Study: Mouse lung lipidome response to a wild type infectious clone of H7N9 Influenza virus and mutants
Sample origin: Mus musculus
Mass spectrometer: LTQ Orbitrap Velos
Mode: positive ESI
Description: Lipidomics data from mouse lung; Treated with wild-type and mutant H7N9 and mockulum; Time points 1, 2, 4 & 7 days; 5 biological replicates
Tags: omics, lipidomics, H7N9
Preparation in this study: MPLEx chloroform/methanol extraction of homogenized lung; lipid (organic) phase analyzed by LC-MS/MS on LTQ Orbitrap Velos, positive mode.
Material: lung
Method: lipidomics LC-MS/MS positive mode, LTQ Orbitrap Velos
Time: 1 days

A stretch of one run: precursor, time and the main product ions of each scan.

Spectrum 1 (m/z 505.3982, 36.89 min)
#Mass, Height
487.4004, 100
460.3620, 60
488.3316, 43
459.5208, 24
445.3917, 22
447.4264, 21
283.0864, 21
497.1992, 12
461.1606, 11
442.2391, 10
282.0354, 9
418.3381, 8
449.2910, 7
123.0804, 7
446.5315, 7
415.2921, 7
255.2220, 7
469.3603, 6
489.0536, 6
470.3145, 6
443.3889, 6
125.1335, 6
417.2859, 6
411.3416, 6
432.3117, 5
305.3708, 5
221.1234, 5
429.4658, 5

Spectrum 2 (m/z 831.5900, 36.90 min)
#Mass, Height
219.1732, 100
220.1766, 74
184.0721, 21
221.1796, 17
283.0171, 12
195.0356, 5

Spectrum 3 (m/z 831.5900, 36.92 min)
#Mass, Height
219.0952, 100
220.0792, 81
646.5477, 22
221.1161, 20
813.5780, 16
283.0222, 12
786.5214, 9
203.1183, 9
204.1226, 7
183.9250, 6
771.6278, 5
645.7352, 4
690.7687, 4
355.1877, 4

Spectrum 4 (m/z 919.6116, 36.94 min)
#Mass, Height
901.6702, 100
859.6270, 48
845.4784, 47
302.9140, 46
592.3203, 38
655.4963, 33
615.3201, 25
832.5630, 24
664.4814, 22
902.6317, 20
648.2613, 20
607.1956, 18
589.2479, 18
633.2962, 18
704.5195, 17
681.4153, 16
900.9519, 15
479.4713, 15
831.8264, 14
219.0955, 14
679.3252, 14
833.5585, 13
559.3041, 13
437.2963, 13
662.4918, 13
369.3284, 13
827.5922, 13
282.7877, 13

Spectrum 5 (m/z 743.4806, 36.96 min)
#Mass, Height
571.5043, 100
194.9495, 93
549.5032, 67
589.5175, 11
725.6694, 5
487.2800, 4
525.3559, 4

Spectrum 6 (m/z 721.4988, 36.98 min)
#Mass, Height
595.4908, 100
184.0700, 42
703.5166, 39
633.2053, 18
591.5012, 17
622.4302, 16
704.5022, 13
549.7026, 11
578.7089, 11
623.5353, 10
676.6542, 10
573.5308, 10
685.8551, 9
567.8047, 9
658.6632, 9
185.1160, 8
597.5687, 8
503.1780, 8
483.4642, 8
536.4344, 7
635.5895, 7
660.4590, 6
351.1832, 6
661.3838, 6
601.2339, 6
662.6176, 6
535.6531, 5
517.4448, 5

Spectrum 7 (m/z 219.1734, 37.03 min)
#Mass, Height
201.1469, 100
163.1004, 50
145.1901, 48
203.1226, 27
191.1458, 22
159.2042, 22
202.1357, 17
123.1336, 12
137.1059, 11
107.0811, 7
121.1143, 7
95.1279, 6
173.0671, 5
178.0609, 5
161.1982, 4

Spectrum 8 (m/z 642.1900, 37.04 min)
#Mass, Height
593.1875, 100
597.1144, 79
371.0697, 56
355.0105, 55
624.5708, 52
445.1958, 44
280.9727, 33
299.0717, 31
607.1716, 30
195.0621, 30
625.4960, 27
579.5327, 27
297.0544, 25
623.5402, 24
223.1198, 20
561.4557, 17
283.0513, 14
357.1028, 14
565.4763, 14
282.1906, 13
373.2509, 12
581.6227, 12
578.6144, 11
356.2453, 11
531.6835, 10
544.5171, 9
301.0318, 9
543.4017, 9

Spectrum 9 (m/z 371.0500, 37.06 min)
#Mass, Height
328.9548, 100
355.0656, 72
352.9671, 28
259.1232, 26
194.9745, 25
295.0002, 11
310.9562, 10
241.0605, 8
146.9227, 7
128.9722, 6

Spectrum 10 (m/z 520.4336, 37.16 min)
#Mass, Height
475.3625, 100
502.3387, 63
503.3210, 59
457.1718, 21
504.3172, 13
439.3536, 12
390.2359, 10
462.3691, 9
460.2927, 9
512.1772, 8
447.2194, 8
441.3194, 8
169.0452, 8
485.3573, 8
423.2115, 7
421.2459, 7
433.3266, 6
446.4685, 6
123.0608, 6
461.3487, 6
463.3301, 5
419.2497, 5
407.2415, 5
505.1889, 5
332.2133, 4
470.1165, 4
403.2222, 4
155.1443, 4

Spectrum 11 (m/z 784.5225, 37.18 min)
#Mass, Height
599.4522, 100
766.5579, 46
184.0111, 44
643.6040, 32
686.6273, 14
725.5159, 11
207.9457, 10
767.4680, 8
703.6022, 8
721.6082, 7
641.4440, 6
565.3097, 5
739.5177, 5
727.8467, 5
436.4496, 4
577.8054, 4
749.4987, 4
516.3344, 4

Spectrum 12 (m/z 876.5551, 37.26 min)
#Mass, Height
858.4219, 100
691.6427, 88
632.5854, 75
789.5231, 69
859.4514, 39
616.6501, 38
818.7092, 32
817.5350, 32
654.5271, 26
840.8215, 24
566.3682, 22
599.6361, 22
791.4612, 21
631.8008, 20
348.7595, 19
766.5006, 19
576.4876, 19
395.1820, 19
867.4651, 19
577.3725, 17
520.5395, 16
744.6608, 16
765.5374, 16
775.5343, 16
816.6400, 15
615.6151, 15
665.8947, 15
782.9843, 15

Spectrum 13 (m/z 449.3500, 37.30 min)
#Mass, Height
309.1988, 100
308.2060, 87
141.0628, 71
291.1526, 62
142.0907, 55
290.1667, 45
431.3832, 32
313.3510, 26
289.1595, 24
307.2663, 22
99.1272, 19
143.1649, 18
86.1089, 12
404.3164, 9
100.1207, 9
149.0253, 9
389.3136, 6
166.9979, 6
150.0010, 6
433.0829, 6
168.1365, 5
169.0587, 4

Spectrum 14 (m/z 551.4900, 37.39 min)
#Mass, Height
238.1823, 100
239.2104, 96
237.2036, 93
240.2033, 63
219.1799, 30
533.4491, 27
220.2574, 22
135.1102, 22
123.0421, 20
294.3507, 19
241.2375, 19
137.0553, 18
476.5787, 17
477.5549, 16
534.3120, 16
149.0948, 13
136.1326, 12
221.1659, 12
314.3053, 10
121.1156, 10
151.1739, 10
313.3306, 10
293.3154, 9
475.5554, 8
222.1815, 7
138.1051, 7
153.1095, 7
295.2496, 7

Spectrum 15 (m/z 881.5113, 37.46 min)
#Mass, Height
621.5088, 100
282.9397, 22
576.5452, 17
599.5233, 9

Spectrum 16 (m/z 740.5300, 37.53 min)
#Mass, Height
523.5199, 100
599.5850, 71
695.6403, 44
722.5216, 43
723.5541, 34
659.5262, 33
677.6072, 20
681.4609, 20
642.6096, 18
653.4785, 14
549.5845, 13
459.3698, 12
680.4506, 11
481.5046, 11
641.6689, 11
705.4811, 11
664.6105, 11
184.1530, 10
704.5742, 10
682.6812, 10
710.2573, 10
380.3820, 9
617.9210, 9
552.3445, 8
439.4475, 8
669.6686, 8
561.5309, 8
402.2977, 8

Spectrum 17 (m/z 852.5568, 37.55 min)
#Mass, Height
667.5404, 100
794.4718, 90
765.5840, 68
767.4489, 59
834.6127, 56
792.5793, 25
549.5242, 22
579.4993, 19
653.5422, 17
184.0247, 14
795.4708, 13
648.8329, 12
607.9959, 12
835.5110, 12
599.4990, 12
689.5365, 11
495.6025, 10
754.8311, 10
592.5763, 9
668.5447, 9
417.4557, 8
509.4950, 8
222.0112, 7
535.1905, 7
449.3693, 7
613.4969, 7
820.6323, 7
768.7825, 7

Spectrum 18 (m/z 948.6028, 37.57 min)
#Mass, Height
872.5046, 100
930.5205, 64
599.7642, 43
688.6313, 34
931.9998, 30
766.8563, 21
449.3820, 20
866.7053, 20
828.7450, 20
387.3715, 20
781.8199, 17
562.3521, 16
750.0732, 15
710.2886, 14
890.7520, 13
673.3204, 13
550.6060, 13
887.7856, 13
758.6439, 12
581.0774, 12
889.3761, 11
734.6351, 11
904.7264, 11
736.5546, 11
856.3540, 10
649.7936, 10
361.3441, 10
875.6571, 10

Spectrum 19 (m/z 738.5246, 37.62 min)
#Mass, Height
375.2361, 100
693.4034, 70
597.5131, 70
675.6903, 44
720.5750, 44
553.5574, 42
657.6025, 37
729.7870, 31
637.4618, 31
377.2727, 28
656.4988, 27
552.6646, 26
498.3034, 24
318.2749, 21
534.5813, 20
266.2611, 18
173.1686, 18
602.4124, 18
460.0397, 18
183.0498, 18
419.2935, 18
416.3488, 17
531.3039, 17
721.5381, 17
488.4780, 16
264.2607, 16
381.3628, 16
566.5153, 15

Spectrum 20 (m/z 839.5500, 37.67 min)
#Mass, Height
654.6125, 100
653.6354, 11
821.6663, 6
198.9599, 5
781.6094, 5

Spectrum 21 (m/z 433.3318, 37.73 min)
#Mass, Height
275.0560, 100
289.0406, 90
141.0449, 49
148.9464, 48
127.0520, 34
85.0992, 21
307.1471, 17
293.0839, 15
99.0911, 12
320.9197, 9
322.8762, 6
415.3586, 4

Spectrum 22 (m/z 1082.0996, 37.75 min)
#Mass, Height
1065.0461, 100
601.0368, 50
573.0756, 22
1063.9196, 12

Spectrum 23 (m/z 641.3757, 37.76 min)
#Mass, Height
195.0375, 100
623.5042, 10
624.6124, 7
578.5000, 7
595.6183, 6
596.5187, 5
577.4724, 4
456.2823, 4
622.6495, 4

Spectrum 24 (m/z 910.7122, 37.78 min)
#Mass, Height
650.5803, 100
765.5123, 47
649.6838, 40
791.5294, 39
725.6449, 35
648.6216, 35
893.5570, 32
850.6265, 26
628.5010, 25
862.1459, 20
651.5031, 20
823.5737, 18
284.9747, 18
847.6454, 18
892.6293, 16
884.7439, 16
599.3650, 14
875.4562, 14
431.1264, 14
605.6033, 14
640.8141, 13
834.6407, 13
825.4934, 12
367.2655, 11
726.6697, 11
813.7869, 11
852.3693, 11
609.4782, 11

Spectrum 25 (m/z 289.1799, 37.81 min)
#Mass, Height
271.2312, 100
107.1001, 51
243.2616, 37
106.1292, 34
272.2216, 25
246.0449, 19
231.0546, 16
233.1730, 13
253.2356, 13
219.2129, 13
247.2037, 13
109.0626, 12
229.1929, 12
201.1149, 12
159.1265, 11
203.0695, 9
145.0536, 9
245.2011, 8
261.2563, 7
191.2021, 7
149.0701, 7
179.1851, 6
223.2397, 6
173.0868, 6
179.9132, 5
213.1650, 5
282.1865, 5
215.1049, 4

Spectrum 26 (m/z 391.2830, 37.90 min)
#Mass, Height
148.9619, 100
279.1094, 100
113.0990, 34
166.9542, 22
261.0956, 19
71.0908, 12
373.3528, 9

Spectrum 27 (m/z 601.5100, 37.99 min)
#Mass, Height
314.2720, 100
315.2816, 56
313.2871, 55
270.2519, 7
265.2496, 6
269.2693, 5
319.3182, 5
583.6400, 5

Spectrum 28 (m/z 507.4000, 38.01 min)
#Mass, Height
462.3271, 100
489.4724, 76
448.3946, 31
447.4243, 17
461.1082, 17
155.0602, 16
471.5321, 14
449.3019, 12
490.4765, 11
498.9308, 9
225.0003, 9
156.1941, 8
303.1454, 6
409.2355, 5
450.4169, 5
304.2719, 5
419.3141, 5
477.5787, 5
405.2134, 4
488.4757, 4
289.1259, 4

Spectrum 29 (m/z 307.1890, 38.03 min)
#Mass, Height
149.0023, 100
167.0087, 42
141.1192, 29
289.1710, 26
85.1186, 20
99.1007, 10

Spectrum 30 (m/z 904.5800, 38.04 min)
#Mass, Height
286.9889, 100
313.2724, 31
599.5014, 24
287.9929, 12
203.1796, 7
304.9991, 5
119.0845, 5
268.9788, 4

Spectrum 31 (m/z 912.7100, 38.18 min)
#Mass, Height
649.5889, 100
894.6495, 58
792.5889, 36
793.4186, 22
854.5927, 20
727.7251, 20
651.4937, 20
766.6704, 19
825.5886, 18
652.5991, 16
852.4656, 14
794.5674, 11
653.4996, 11
838.6746, 11
589.6604, 11
183.9733, 9
802.8793, 9
839.3184, 9
559.4263, 9
607.6508, 9
624.5862, 9
826.6074, 8
849.4960, 8
791.6254, 8
612.1354, 8
895.5887, 8
608.4856, 8
351.3327, 7

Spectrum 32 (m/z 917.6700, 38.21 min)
#Mass, Height
470.3001, 100
471.3484, 55
469.3475, 55
899.5051, 4

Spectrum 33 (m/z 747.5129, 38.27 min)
#Mass, Height
184.0725, 100
185.0764, 10
463.2161, 7

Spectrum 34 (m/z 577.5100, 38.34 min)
#Mass, Height
264.1866, 100
320.2509, 90
265.1795, 61
321.2396, 58
263.3215, 57
319.2298, 48
239.1942, 46
240.2405, 44
559.5176, 44
503.5895, 30
241.2434, 25
149.1223, 23
521.4416, 20
175.1535, 19
245.0627, 19
246.2516, 18
177.1483, 17
135.1214, 17
163.1452, 16
161.0864, 16
164.1222, 15
123.1480, 14
247.2908, 14
238.2908, 14
137.0422, 12
221.2344, 12
237.2656, 12
560.4565, 11

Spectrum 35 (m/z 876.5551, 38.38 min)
#Mass, Height
791.4766, 100
198.9732, 39
184.0725, 20
461.2012, 5

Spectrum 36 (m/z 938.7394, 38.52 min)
#Mass, Height
920.5952, 100
791.5062, 68
878.8650, 61
702.5145, 56
636.2764, 50
882.7987, 34
253.1334, 30
692.5697, 30
902.5786, 28
792.3070, 28
510.3132, 23
623.5481, 23
706.7006, 23
906.7539, 21
818.5350, 20
816.6310, 19
658.6021, 19
640.0342, 19
847.1532, 18
820.4655, 18
759.8782, 18
747.8701, 17
826.7245, 17
430.2740, 17
753.6111, 17
444.5315, 17
857.3058, 17
282.2519, 16

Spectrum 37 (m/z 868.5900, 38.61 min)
#Mass, Height
624.5803, 100
683.6169, 24
575.5546, 22
623.5908, 16
838.6532, 12
850.5204, 7
808.5679, 6

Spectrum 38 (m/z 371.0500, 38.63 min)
#Mass, Height
328.9900, 100
355.0697, 58
259.1618, 34
195.0002, 27
353.1187, 25
241.1291, 13
295.0404, 12
311.0030, 10
128.9443, 9
147.0352, 8
352.3960, 5
325.3051, 4

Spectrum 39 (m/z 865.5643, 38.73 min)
#Mass, Height
680.6953, 100
807.5880, 97
847.6508, 96
577.6110, 96
805.8323, 68
802.3783, 61
809.5510, 49
803.0743, 42
791.5172, 42
778.6730, 38
679.5559, 38
830.6357, 37
777.5367, 34
819.8923, 33
767.7909, 27
806.6737, 25
615.6156, 24
820.8828, 23
792.6073, 23
662.2883, 23
687.7063, 22
576.6536, 22
581.3583, 22
541.5978, 20
603.5463, 20
764.4226, 19
815.6261, 18
702.6046, 18

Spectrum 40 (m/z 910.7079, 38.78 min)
#Mass, Height
791.6038, 100
650.6874, 34
649.5760, 23
892.7377, 22
432.1062, 17
850.5894, 17
847.5955, 16
648.6437, 16
415.3086, 14
792.6401, 12
820.6414, 12
893.8613, 11
355.1144, 10
604.5314, 10
836.2816, 10
851.5957, 10
793.3105, 9
599.5952, 9
629.7057, 9
357.0660, 9
867.8851, 8
651.6548, 8
758.0607, 8
823.8126, 8
816.7004, 8
801.8628, 7
251.9587, 7
450.4532, 6

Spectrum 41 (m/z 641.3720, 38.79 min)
#Mass, Height
194.9419, 100
596.3134, 11
623.5634, 8
456.2726, 5
298.0450, 5
372.1147, 4
281.0376, 4
595.6758, 4

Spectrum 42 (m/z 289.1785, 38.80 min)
#Mass, Height
271.2418, 100
229.2487, 50
244.1316, 42
256.9862, 26
107.1451, 24
227.2118, 20
247.2491, 20
201.2209, 18
243.1198, 18
231.1404, 17
228.0773, 17
193.2054, 14
160.9932, 14
177.0365, 14
171.1862, 13
239.1844, 13
139.1273, 13
175.1316, 12
145.1376, 11
191.1043, 10
195.2409, 10
205.2398, 9
137.0389, 9
153.0270, 8
207.1906, 8
187.0251, 7
253.2939, 7
176.1289, 6

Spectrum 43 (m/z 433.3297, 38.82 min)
#Mass, Height
275.0757, 100
289.0504, 96
141.0688, 54
127.0616, 49
148.9809, 32
85.1026, 27
320.9379, 23
293.1424, 22
307.1968, 21
322.8718, 15
99.0887, 13
415.3268, 5

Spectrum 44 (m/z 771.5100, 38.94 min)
#Mass, Height
599.5150, 100
194.9198, 23
577.5330, 21
459.2817, 13
598.5415, 12
433.2515, 11
597.5656, 9
600.4519, 9
753.5115, 8
576.5343, 5
195.9738, 5

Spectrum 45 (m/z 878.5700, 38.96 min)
#Mass, Height
793.5632, 100
860.4921, 42
791.5757, 35
693.5092, 29
861.6034, 13
842.8130, 13
815.7690, 11
577.6240, 11
832.4565, 11
566.2837, 10
287.0779, 10
737.7277, 9
364.2076, 8
575.6265, 8
679.4624, 8
844.6260, 8
778.5120, 8
757.5529, 8
819.6121, 8
833.7404, 8
634.5730, 8
574.3607, 7
828.8157, 7
607.7351, 7
308.0253, 7
657.0349, 6
792.6072, 6
835.0466, 6

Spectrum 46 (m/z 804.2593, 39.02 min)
#Mass, Height
503.0803, 100
429.0970, 59
371.0530, 58
741.0500, 57
445.0839, 46
619.5500, 43
280.9655, 40
355.0290, 35
785.6783, 20
519.2164, 20
786.6042, 16
340.9933, 15
297.0776, 14
523.3235, 12
419.3728, 10
266.9355, 8
388.9268, 8
386.3429, 8
418.3278, 7
524.1968, 7
385.2967, 7
183.9721, 7
605.5688, 5
631.6097, 5
223.0190, 5

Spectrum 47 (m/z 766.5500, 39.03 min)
#Mass, Height
549.4810, 100
625.5415, 41
748.5721, 16
749.5654, 12
581.5275, 9
183.9655, 9
437.2233, 5
703.6575, 4
403.3852, 4

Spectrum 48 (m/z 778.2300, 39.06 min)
#Mass, Height
743.1421, 100
505.1092, 30
183.9568, 18
447.1589, 17
431.0303, 16
606.5096, 15
373.1040, 14
760.4911, 13
503.0628, 13
741.9866, 11
504.0818, 10
371.0330, 10
280.9567, 9
429.0761, 9
357.1030, 8
445.0618, 8
521.2211, 8
355.0115, 8
283.0454, 7
372.0349, 6
430.0962, 6
759.5898, 6
297.1038, 5
446.1070, 5

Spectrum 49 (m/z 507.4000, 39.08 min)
#Mass, Height
462.2375, 100
489.3405, 50
155.0872, 19
448.3900, 19
471.5150, 10
449.3944, 9
156.1643, 7
490.3161, 6
444.2777, 6
308.2740, 6
253.0688, 5
290.1745, 5

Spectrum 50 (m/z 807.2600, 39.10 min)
#Mass, Height
744.1688, 100
506.1411, 58
505.1570, 35
372.0394, 35
183.9549, 34
430.1251, 31
789.5571, 30
504.0817, 29
751.4490, 27
432.1595, 26
281.0160, 23
621.6371, 20
733.5250, 20
429.1204, 20
356.0704, 19
281.9713, 19
373.1762, 19
788.6294, 19
357.0479, 19
448.1678, 18
666.6067, 18
283.0435, 17
665.5345, 16
374.0921, 15
445.1499, 14
358.1024, 14
431.1532, 14
447.0951, 13

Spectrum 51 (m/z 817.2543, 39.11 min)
#Mass, Height
633.6217, 100
601.6768, 84
600.6119, 41
645.6122, 18
800.6565, 18
632.8038, 17
799.7017, 15
599.6359, 9
759.3976, 9
184.0705, 8
773.8206, 7
677.5699, 5
646.5821, 5
801.7070, 5
